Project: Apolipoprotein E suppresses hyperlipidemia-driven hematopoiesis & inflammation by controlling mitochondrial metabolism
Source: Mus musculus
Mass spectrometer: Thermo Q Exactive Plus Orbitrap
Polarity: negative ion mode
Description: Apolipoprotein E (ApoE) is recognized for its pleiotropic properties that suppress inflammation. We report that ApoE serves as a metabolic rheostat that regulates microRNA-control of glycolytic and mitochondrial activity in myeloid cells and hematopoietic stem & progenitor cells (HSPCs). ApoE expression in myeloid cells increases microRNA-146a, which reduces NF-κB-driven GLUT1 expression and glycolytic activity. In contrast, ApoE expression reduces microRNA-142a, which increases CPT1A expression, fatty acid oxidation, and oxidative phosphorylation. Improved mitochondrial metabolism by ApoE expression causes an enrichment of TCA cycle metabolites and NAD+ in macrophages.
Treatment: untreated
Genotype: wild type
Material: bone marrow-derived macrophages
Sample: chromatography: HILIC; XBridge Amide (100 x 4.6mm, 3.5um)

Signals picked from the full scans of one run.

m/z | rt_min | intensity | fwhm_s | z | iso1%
158.083 | 6.29 | 7.9e5 | 39 | 1 | 8
205.108 | 6.29 | 5.0e5 | 39 | - | -
177.077 | 6.29 | 3.7e5 | 41 | - | -
112.041 | 6.29 | 2.0e5 | 36 | - | -
271.192 | 6.29 | 1.9e5 | 12 | - | -
145.015 | 6.29 | 1.8e5 | 31 | - | -
99.045 | 6.29 | 1.7e5 | 38 | - | -
92.975 | 6.29 | 1.5e5 | 37 | - | -
235.119 | 6.29 | 1.4e5 | 34 | - | -
233.067 | 6.29 | 1.2e5 | 44 | - | -
303.145 | 6.29 | 1.2e5 | 36 | - | -
327.068 | 6.29 | 1.2e5 | 44 | - | -
144.968 | 6.29 | 9.4e4 | 36 | - | -
335.172 | 6.29 | 9.2e4 | 39 | - | -
260.974 | 6.29 | 7.4e4 | 26 | - | -
253.122 | 6.29 | 7.3e4 | 41 | - | -
283.086 | 6.29 | 7.2e4 | 43 | - | -
190.081 | 6.29 | 7.2e4 | 41 | - | -
339.113 | 6.29 | 7.0e4 | 27 | - | -
243.010 | 6.29 | 7.0e4 | 32 | - | -
223.098 | 6.29 | 5.7e4 | 17 | - | -
325.097 | 6.29 | 5.4e4 | 19 | - | -
207.088 | 6.29 | 5.3e4 | 19 | - | -
304.052 | 6.29 | 5.2e4 | 27 | - | -
373.110 | 6.29 | 5.1e4 | 10 | - | -
131.077 | 6.29 | 4.9e4 | 19 | - | -
119.017 | 6.32 | 1.1e6 | 125 | - | -
131.035 | 6.32 | 1.1e6 | 36 | - | -
143.035 | 6.32 | 7.3e5 | 27 | 1 | 7
205.072 | 6.32 | 2.9e5 | 38 | - | -
184.039 | 6.32 | 2.9e5 | 20 | - | -
127.898 | 6.32 | 2.5e5 | 70 | - | -
151.062 | 6.32 | 2.2e5 | 17 | - | -
207.043 | 6.32 | 1.6e5 | 31 | - | -
277.097 | 6.32 | 1.3e5 | 31 | - | -
235.974 | 6.32 | 1.3e5 | 97 | - | -
259.041 | 6.32 | 1.1e5 | 38 | - | -
243.046 | 6.32 | 1.1e5 | 36 | - | -
191.056 | 6.32 | 1.1e5 | 56 | - | -
188.093 | 6.32 | 9.9e4 | 44 | - | -
254.968 | 6.32 | 9.0e4 | 111 | - | -
239.106 | 6.32 | 8.8e4 | 53 | - | -
351.113 | 6.32 | 8.5e4 | 55 | - | -
375.167 | 6.32 | 7.5e4 | 55 | - | -
328.960 | 6.32 | 7.1e4 | 34 | - | -
235.082 | 6.32 | 6.4e4 | 46 | - | -
356.982 | 6.32 | 6.1e4 | 32 | - | -
413.105 | 6.32 | 5.8e4 | 14 | - | -
110.899 | 6.32 | 5.7e4 | 31 | - | -
273.038 | 6.32 | 5.5e4 | 31 | - | -
128.072 | 6.32 | 5.0e4 | 10 | - | -
261.135 | 6.34 | 3.6e5 | 41 | - | -
141.022 | 6.34 | 1.8e5 | 37 | - | -
202.026 | 6.34 | 1.6e5 | 70 | - | -
271.041 | 6.34 | 1.5e5 | 36 | - | -
283.029 | 6.34 | 1.4e5 | 43 | - | -
309.102 | 6.34 | 1.2e5 | 55 | - | -
120.017 | 6.34 | 8.5e4 | 118 | - | -
176.101 | 6.34 | 7.9e4 | 44 | - | -
119.039 | 6.34 | 6.8e4 | 135 | - | -
60.020 | 6.34 | 6.8e4 | 27 | - | -
201.041 | 6.34 | 6.3e4 | 24 | - | -
193.070 | 6.34 | 6.1e4 | 22 | - | -
281.070 | 6.34 | 5.4e4 | 24 | - | -
174.004 | 6.34 | 4.7e4 | 17 | - | -
401.105 | 6.34 | 4.7e4 | 27 | - | -
223.020 | 6.37 | 4.7e5 | 55 | - | -
143.021 | 6.37 | 1.9e5 | 100 | - | -
148.062 | 6.37 | 1.8e5 | 20 | - | -
331.044 | 6.37 | 1.2e5 | 27 | - | -
175.025 | 6.37 | 1.0e5 | 36 | - | -
186.036 | 6.37 | 1.0e5 | 19 | - | -
354.985 | 6.37 | 8.1e4 | 34 | - | -
160.062 | 6.37 | 6.3e4 | 53 | - | -
219.051 | 6.37 | 6.3e4 | 44 | - | -
236.993 | 6.37 | 5.7e4 | 25 | - | -
83.051 | 6.37 | 5.3e4 | 10 | - | -
160.908 | 6.37 | 5.2e4 | 17 | - | -
241.031 | 6.40 | 9.0e5 | 102 | - | -
134.047 | 6.40 | 7.8e5 | 17 | - | -
85.030 | 6.40 | 4.0e5 | 120 | - | -
172.958 | 6.40 | 4.0e5 | 108 | - | -
98.025 | 6.40 | 3.6e5 | 32 | - | -
219.088 | 6.40 | 3.5e5 | 44 | - | -
195.088 | 6.40 | 3.2e5 | 19 | - | -
240.028 | 6.40 | 2.4e5 | 20 | - | -
158.912 | 6.40 | 2.2e5 | 14 | - | -
158.046 | 6.40 | 1.8e5 | 39 | - | -
293.070 | 6.40 | 1.8e5 | 31 | - | -
167.878 | 6.40 | 1.7e5 | 44 | - | -
169.878 | 6.40 | 1.6e5 | 44 | - | -
238.049 | 6.40 | 1.6e5 | 32 | - | -
192.968 | 6.40 | 1.5e5 | 32 | - | -
141.192 | 6.40 | 1.3e5 | 43 | - | -
124.999 | 6.40 | 1.1e5 | 58 | - | -
293.029 | 6.40 | 1.1e5 | 29 | - | -
148.070 | 6.40 | 1.1e5 | 39 | - | -
302.065 | 6.40 | 9.2e4 | 38 | - | -
197.049 | 6.40 | 8.4e4 | 75 | - | -
377.128 | 6.40 | 7.8e4 | 15 | - | -
